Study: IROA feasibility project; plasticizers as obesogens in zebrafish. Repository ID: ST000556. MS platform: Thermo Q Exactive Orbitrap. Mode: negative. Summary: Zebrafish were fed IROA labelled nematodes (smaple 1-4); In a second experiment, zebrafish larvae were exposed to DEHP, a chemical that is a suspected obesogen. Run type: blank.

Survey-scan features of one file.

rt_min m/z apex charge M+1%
0.05 132.868 4.8e5 - -
0.05 134.866 4.6e5 - -
0.05 163.908 2.4e5 - -
0.05 116.928 1.8e5 - -
0.05 93.020 1.0e5 - -
0.06 126.881 4.5e5 - -
0.06 802.558 2.8e5 1 51
0.06 123.902 1.5e5 - -
0.06 125.900 8.9e4 - -
0.06 165.041 7.4e4 - -
0.06 203.938 7.2e4 - -
0.06 153.900 5.8e4 - -
0.06 170.871 7.2e5 1 2
0.06 326.902 1.4e5 - -
0.06 207.919 7.8e4 - -
0.06 141.935 6.3e4 - -
0.06 164.957 5.4e4 - -
0.06 248.888 5.4e4 - -
0.06 163.929 4.7e4 - -
0.07 190.928 8.3e6 1 4
0.07 146.939 6.6e6 1 2
0.07 336.859 2.2e6 1 10
0.07 308.863 1.4e6 1 9
0.07 174.956 1.4e6 1 2
0.07 180.900 1.3e6 1 4
0.07 102.948 9.2e5 1 2
0.07 326.829 7.4e5 1 11
0.07 128.975 5.7e5 - -
0.07 154.974 5.2e5 - -
0.07 136.910 5.2e5 - -
0.07 320.887 5.0e5 - -
0.07 258.916 4.9e5 1 6
0.07 188.933 4.9e5 - -
0.07 408.787 4.8e5 - -
0.07 144.943 4.1e5 - -
0.07 180.974 3.8e5 - -
0.07 240.910 3.1e5 1 8
0.07 334.862 2.8e5 - -
0.07 189.931 2.6e5 - -
0.07 262.858 2.4e5 - -
0.07 482.791 2.3e5 - -
0.07 335.861 2.3e5 - -
0.07 298.835 2.3e5 - -
0.07 316.802 2.1e5 1 8
0.07 476.776 2.0e5 - -
0.07 306.868 1.8e5 - -
0.07 554.721 1.7e5 - -
0.07 145.942 1.7e5 - -
0.07 138.907 1.7e5 - -
0.07 196.895 1.6e5 - -
0.07 466.817 1.6e5 - -
0.07 376.850 1.5e5 - -
0.07 404.845 1.4e5 - -
0.07 148.919 1.3e5 - -
0.07 324.835 1.1e5 - -
0.07 333.858 1.1e5 - -
0.07 178.978 1.1e5 - -
0.07 92.919 1.0e5 - -
0.07 152.978 9.0e4 - -
0.07 472.835 8.5e4 - -
0.07 406.792 8.4e4 - -
0.07 178.904 8.4e4 - -
0.07 386.842 8.1e4 - -
0.07 147.939 8.1e4 - -
0.07 194.924 7.6e4 - -
0.07 300.831 7.6e4 - -
0.07 121.030 7.4e4 - -
0.07 137.024 7.0e4 - -
0.07 280.868 7.0e4 - -
0.07 206.972 6.8e4 - -
0.07 388.874 6.8e4 - -
0.07 340.834 6.7e4 - -
0.07 340.855 6.7e4 - -
0.07 622.707 6.5e4 - -
0.07 325.834 6.3e4 - -
0.07 484.790 6.3e4 - -
0.07 252.830 5.7e4 - -
0.07 312.858 5.1e4 - -
0.07 398.761 5.0e4 - -
0.07 100.953 5.0e4 - -
0.07 177.900 4.9e4 - -
0.07 187.929 5.0e5 - -
0.07 143.939 3.2e5 - -
0.07 188.913 4.2e5 - -
0.07 83.024 3.8e5 1 4
0.07 144.923 1.5e5 - -
0.07 84.009 1.4e5 - -
0.07 130.014 1.1e5 - -
0.07 75.008 8.9e4 - -
0.07 231.919 7.1e4 - -
0.07 176.936 4.8e4 - -
0.08 88.004 6.4e5 - -
0.08 232.902 3.3e5 - -
0.08 178.884 1.2e5 - -
0.08 160.918 7.5e4 - -
0.09 197.807 8.9e4 - -
0.09 195.811 7.4e4 - -
0.11 164.927 7.4e4 - -
0.11 88.965 6.2e4 - -
0.12 89.074 4.9e4 - -
0.13 92.025 8.3e4 - -
0.17 85.004 3.4e5 - -
0.17 72.992 2.5e5 1 4
0.18 100.004 3.9e5 - -
0.19 89.075 7.6e4 - -
0.19 88.899 6.2e4 - -
0.24 88.983 1.4e5 - -
0.26 88.966 7.9e4 - -
0.27 89.075 6.6e4 - -
0.30 88.983 1.4e5 - -
0.33 88.965 8.8e4 - -
0.33 89.075 9.6e4 - -
0.33 88.899 7.4e4 - -
0.34 88.902 5.8e4 - -
0.36 89.991 4.3e5 - -
0.37 88.983 1.2e5 - -
0.38 88.003 1.4e5 - -
0.40 88.003 1.5e5 - -
0.42 88.966 7.2e4 - -
0.45 89.075 7.6e4 - -
0.45 88.899 6.6e4 - -
0.49 88.983 1.3e5 - -
0.51 89.991 4.3e5 - -
0.51 88.965 1.0e5 - -
0.51 89.075 5.9e4 - -
0.52 88.899 5.8e4 - -
0.55 88.901 5.5e4 - -
0.57 202.941 4.0e5 1 6
0.57 88.003 1.5e5 - -
0.57 88.983 1.4e5 - -
0.57 176.962 1.1e5 - -
0.57 89.010 9.7e4 - -
0.57 178.978 3.3e5 1 4
0.57 150.983 7.6e4 - -
0.57 206.972 8.1e4 - -
0.58 160.842 5.6e4 - -
0.58 162.839 4.7e4 - -
0.59 146.961 1.1e5 - -
0.59 172.831 5.6e4 - -
0.59 152.978 1.4e5 - -
0.59 218.946 1.3e5 1 4
0.59 170.833 8.2e4 - -
0.59 168.836 5.7e4 - -
0.59 262.935 1.2e5 - -
0.59 150.962 8.5e4 - -
0.59 172.940 8.5e4 - -
0.60 306.926 2.8e5 1 8
0.60 222.947 6.8e4 - -
0.60 178.958 5.5e4 - -
0.64 242.943 1.1e5 - -
0.64 164.957 5.9e4 - -
0.65 110.970 9.8e5 1 3
0.65 228.959 2.0e5 1 7
0.65 446.902 1.3e5 1 9
0.65 310.930 6.3e4 - -
0.65 112.985 3.9e6 1 2
0.65 200.965 2.4e6 1 5
0.65 248.960 8.5e5 1 5
0.65 312.942 6.1e5 1 8
0.65 180.973 5.5e5 1 4
0.65 316.947 5.2e5 1 6
0.65 246.944 4.8e5 1 5
0.65 424.920 3.8e5 1 10
0.65 314.931 3.5e5 1 6
0.65 384.937 2.8e5 1 8
0.65 452.921 2.3e5 1 10
0.65 290.935 2.2e5 1 6
0.65 536.898 1.7e5 1 13
0.65 334.924 1.6e5 1 8
0.65 520.909 1.2e5 1 12
0.65 268.953 1.2e5 1 4
0.65 648.876 1.0e5 1 17
0.65 382.921 9.9e4 - -
0.65 358.921 9.8e4 - -
0.65 380.904 9.7e4 1 7
0.65 450.907 8.4e4 1 9
0.65 588.895 7.7e4 - -
0.65 402.912 6.6e4 - -
0.65 448.892 6.4e4 - -
0.65 378.919 5.8e4 - -
0.65 518.896 5.4e4 - -
0.65 84.990 2.7e5 - -
0.65 224.963 1.6e5 1 4
0.65 102.956 1.4e5 - -
0.65 128.980 1.2e5 - -
0.65 238.931 6.0e4 - -
0.65 340.936 5.0e4 - -
0.65 104.954 4.7e4 - -
0.66 156.975 1.3e6 1 4
0.66 146.946 6.5e4 - -
0.67 240.928 6.2e4 - -
0.68 88.003 1.5e5 - -
0.68 89.075 6.9e4 - -
0.68 96.960 2.4e5 - -
0.68 88.899 5.4e4 - -
0.70 140.986 7.7e4 - -
0.70 220.939 3.4e5 - -
0.70 88.965 9.3e4 - -
0.70 298.916 9.1e4 1 16
0.73 232.974 1.0e5 - -
